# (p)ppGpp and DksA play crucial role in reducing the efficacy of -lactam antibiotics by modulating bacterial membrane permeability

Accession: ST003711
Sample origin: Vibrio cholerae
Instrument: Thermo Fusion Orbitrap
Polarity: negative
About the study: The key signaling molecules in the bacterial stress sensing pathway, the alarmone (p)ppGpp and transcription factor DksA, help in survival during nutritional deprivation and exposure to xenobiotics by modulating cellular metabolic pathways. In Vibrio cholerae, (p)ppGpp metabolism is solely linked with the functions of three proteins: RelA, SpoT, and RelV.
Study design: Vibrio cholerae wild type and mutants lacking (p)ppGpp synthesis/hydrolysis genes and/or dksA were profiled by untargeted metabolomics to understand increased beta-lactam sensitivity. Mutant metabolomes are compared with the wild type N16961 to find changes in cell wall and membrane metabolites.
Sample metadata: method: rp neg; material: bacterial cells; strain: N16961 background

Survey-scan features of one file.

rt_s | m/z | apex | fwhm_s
654 | 133.0140 | 6.3e3 | 39
654 | 445.0114 | 6.1e3 | 12
654 | 432.9919 | 5.9e3 | 67
654 | 625.0114 | 5.9e3 | 12
654 | 420.9921 | 5.7e3 | 19
654 | 531.0266 | 5.6e3 | 12
654 | 583.0016 | 5.6e3 | 12
654 | 447.0273 | 5.5e3 | 27
654 | 502.9950 | 5.2e3 | 9
654 | 776.4578 | 4.9e3 | 9
654 | 454.9941 | 4.7e3 | 16
654 | 265.0108 | 4.6e3 | 23
654 | 409.0110 | 4.3e3 | 12
654 | 687.0072 | 4.1e3 | 16
656 | 464.2784 | 1.8e4 | 14
656 | 700.4922 | 1.5e4 | 27
656 | 606.4142 | 1.4e4 | 7
656 | 218.9886 | 9.8e3 | 35
656 | 207.0050 | 7.2e3 | 41
656 | 567.0073 | 6.3e3 | 14
656 | 762.4026 | 6.0e3 | 16
656 | 468.9922 | 6.0e3 | 39
656 | 497.0046 | 5.8e3 | 12
656 | 104.9537 | 5.7e3 | 12
656 | 545.0048 | 5.4e3 | 19
656 | 543.0263 | 4.5e3 | 9
656 | 631.0030 | 4.1e3 | 16
657 | 281.2489 | 1.6e4 | 7
657 | 798.4520 | 1.3e4 | 21
657 | 792.4347 | 6.0e3 | 12
657 | 615.0086 | 5.4e3 | 14
657 | 437.0036 | 5.3e3 | 14
657 | 613.0291 | 5.2e3 | 11
657 | 316.9867 | 5.0e3 | 12
657 | 547.0016 | 4.8e3 | 19
659 | 361.1670 | 3.3e4 | 7
659 | 426.9823 | 5.9e3 | 19
659 | 665.0417 | 4.7e3 | 16
661 | 321.2207 | 2.7e4 | 7
661 | 988.6691 | 2.6e4 | 14
663 | 325.2553 | 2.4e4 | 12
663 | 335.1899 | 2.3e4 | 7
663 | 573.3317 | 1.6e4 | 7
663 | 437.2829 | 1.0e4 | 21
663 | 505.3454 | 8.0e3 | 7
663 | 81.4214 | 7.3e3 | 9
664 | 326.7511 | 2.4e4 | 11
664 | 323.6290 | 2.3e4 | 12
664 | 136.8916 | 1.5e4 | 12
664 | 186.9988 | 6.5e3 | 35
664 | 389.2101 | 6.3e3 | 50
664 | 410.2357 | 5.8e3 | 9
664 | 551.0138 | 5.2e3 | 12
664 | 351.0450 | 4.5e3 | 9
666 | 165.0192 | 7.9e3 | 78
666 | 325.1068 | 7.8e3 | 11
666 | 511.3044 | 5.0e3 | 12
666 | 342.9997 | 4.9e3 | 23
668 | 325.1115 | 3.2e4 | 16
668 | 461.1591 | 1.2e4 | 14
668 | 338.1883 | 1.1e4 | 27
668 | 666.0603 | 1.0e4 | 14
668 | 287.0326 | 8.2e3 | 66
668 | 341.1794 | 7.9e3 | 18
668 | 331.0218 | 4.8e3 | 12
670 | 733.5031 | 2.6e4 | 64
670 | 758.4967 | 2.5e4 | 11
670 | 788.4779 | 2.1e4 | 14
670 | 750.5276 | 8.1e3 | 87
670 | 796.5115 | 6.0e3 | 12
670 | 775.5495 | 5.6e3 | 12
670 | 814.4941 | 5.6e3 | 11
670 | 306.9826 | 5.1e3 | 16
672 | 782.4964 | 1.6e4 | 16
672 | 248.9606 | 9.4e3 | 9
672 | 389.0053 | 7.4e3 | 66
672 | 447.0077 | 6.6e3 | 64
672 | 365.1408 | 6.0e3 | 12
672 | 185.0067 | 4.2e3 | 11
673 | 369.2201 | 2.5e4 | 9
673 | 804.4859 | 1.6e4 | 5
673 | 347.0136 | 6.4e3 | 60
675 | 435.2107 | 1.8e4 | 9
675 | 754.4646 | 1.6e4 | 18
675 | 141.0556 | 9.1e3 | 130
675 | 188.9980 | 8.0e3 | 107
675 | 367.0200 | 7.7e3 | 85
675 | 411.0077 | 7.5e3 | 50
675 | 334.9936 | 6.3e3 | 32
675 | 232.9319 | 5.5e3 | 19
677 | 676.4565 | 1.7e4 | 14
677 | 254.9899 | 1.3e4 | 75
677 | 91.0142 | 9.8e3 | 26
677 | 445.0114 | 6.5e3 | 30
677 | 545.0247 | 6.5e3 | 37
677 | 205.0293 | 6.3e3 | 18
677 | 331.0023 | 5.3e3 | 39
677 | 511.0202 | 5.1e3 | 16
677 | 527.0345 | 5.1e3 | 16
677 | 579.0078 | 5.1e3 | 26
677 | 142.0508 | 5.0e3 | 12
679 | 423.0074 | 2.1e4 | 73
679 | 307.1951 | 1.8e4 | 11
679 | 376.9855 | 1.3e4 | 73
679 | 335.0138 | 1.1e4 | 75
679 | 825.4707 | 9.8e3 | 14
679 | 483.0085 | 9.3e3 | 50
679 | 597.0180 | 8.5e3 | 30
679 | 433.0115 | 8.5e3 | 89
679 | 819.4121 | 8.4e3 | 37
679 | 233.0044 | 7.7e3 | 92
679 | 349.2057 | 7.6e3 | 7
679 | 103.0035 | 7.6e3 | 69
679 | 305.2157 | 7.2e3 | 11
679 | 464.9982 | 6.9e3 | 66
679 | 584.9981 | 6.4e3 | 30
679 | 317.0232 | 6.2e3 | 62
679 | 337.0095 | 6.2e3 | 75
679 | 529.0113 | 5.8e3 | 34
679 | 663.0089 | 5.5e3 | 42
679 | 497.0047 | 5.5e3 | 44
679 | 216.9930 | 5.3e3 | 12
679 | 511.0014 | 4.9e3 | 14
679 | 577.0116 | 4.8e3 | 28
679 | 207.1027 | 4.6e3 | 37
679 | 258.9813 | 4.5e3 | 16
680 | 619.4349 | 1.2e4 | 28
680 | 283.0014 | 1.0e4 | 71
680 | 342.9997 | 8.7e3 | 9
680 | 451.0386 | 8.4e3 | 83
680 | 319.0387 | 8.1e3 | 94
680 | 563.0324 | 7.2e3 | 51
680 | 344.9792 | 7.1e3 | 75
680 | 430.9957 | 6.4e3 | 39
680 | 571.0019 | 5.0e3 | 27
680 | 483.0449 | 4.8e3 | 14
680 | 125.0007 | 4.4e3 | 21
682 | 305.0233 | 1.6e4 | 73
682 | 368.9996 | 1.3e4 | 75
682 | 704.4871 | 1.1e4 | 23
682 | 230.9863 | 8.2e3 | 110
682 | 406.9956 | 8.1e3 | 12
682 | 493.0117 | 6.7e3 | 30
682 | 287.0126 | 6.7e3 | 89
682 | 290.9876 | 6.2e3 | 55
682 | 730.5030 | 5.9e3 | 48
682 | 575.0149 | 5.5e3 | 46
682 | 368.9792 | 5.4e3 | 16
682 | 344.9973 | 4.8e3 | 14
684 | 353.2157 | 3.0e4 | 50
684 | 418.9961 | 9.6e3 | 73
684 | 269.2125 | 8.0e3 | 25
684 | 349.0131 | 6.1e3 | 28
684 | 204.9894 | 4.8e3 | 19
686 | 685.4818 | 2.1e4 | 37
686 | 551.2607 | 1.2e4 | 7
686 | 224.9957 | 9.9e3 | 103
686 | 340.2576 | 8.7e3 | 22
686 | 567.0075 | 6.7e3 | 41
686 | 565.0114 | 6.6e3 | 67
686 | 557.0242 | 6.3e3 | 19
686 | 497.0239 | 6.2e3 | 67
686 | 479.0139 | 5.9e3 | 51
686 | 687.0082 | 5.7e3 | 25
686 | 565.0483 | 5.2e3 | 19
687 | 407.1876 | 2.3e4 | 23
687 | 627.0280 | 5.8e3 | 26
687 | 502.9949 | 5.6e3 | 46
687 | 265.0107 | 5.2e3 | 43
689 | 489.2532 | 2.0e4 | 7
689 | 789.4208 | 9.7e3 | 30
689 | 688.2639 | 7.0e3 | 11
689 | 399.0093 | 6.7e3 | 55
689 | 772.4540 | 6.2e3 | 15
689 | 133.0141 | 5.4e3 | 14
689 | 324.9894 | 4.9e3 | 14
691 | 388.9856 | 8.2e3 | 48
691 | 479.2243 | 8.1e3 | 7
691 | 339.2780 | 7.4e3 | 14
691 | 269.0020 | 7.1e3 | 58
691 | 90.9947 | 6.3e3 | 9
691 | 413.0051 | 6.1e3 | 39
691 | 543.0084 | 5.1e3 | 15
693 | 315.0074 | 1.1e4 | 27
693 | 91.0139 | 1.0e4 | 27
693 | 371.0147 | 6.8e3 | 44
693 | 615.0450 | 5.2e3 | 16
693 | 715.0390 | 4.5e3 | 20
694 | 303.2001 | 2.5e4 | 15
694 | 788.4177 | 1.6e4 | 37
694 | 465.0179 | 1.0e4 | 67
694 | 386.9901 | 9.6e3 | 57
694 | 688.7186 | 8.9e3 | 30
694 | 583.0023 | 6.7e3 | 34
694 | 529.0110 | 5.8e3 | 18
694 | 384.9941 | 5.1e3 | 11
696 | 245.0018 | 1.4e4 | 69
696 | 286.9964 | 1.1e4 | 98
696 | 207.0051 | 9.7e3 | 44
696 | 269.0056 | 9.0e3 | 82
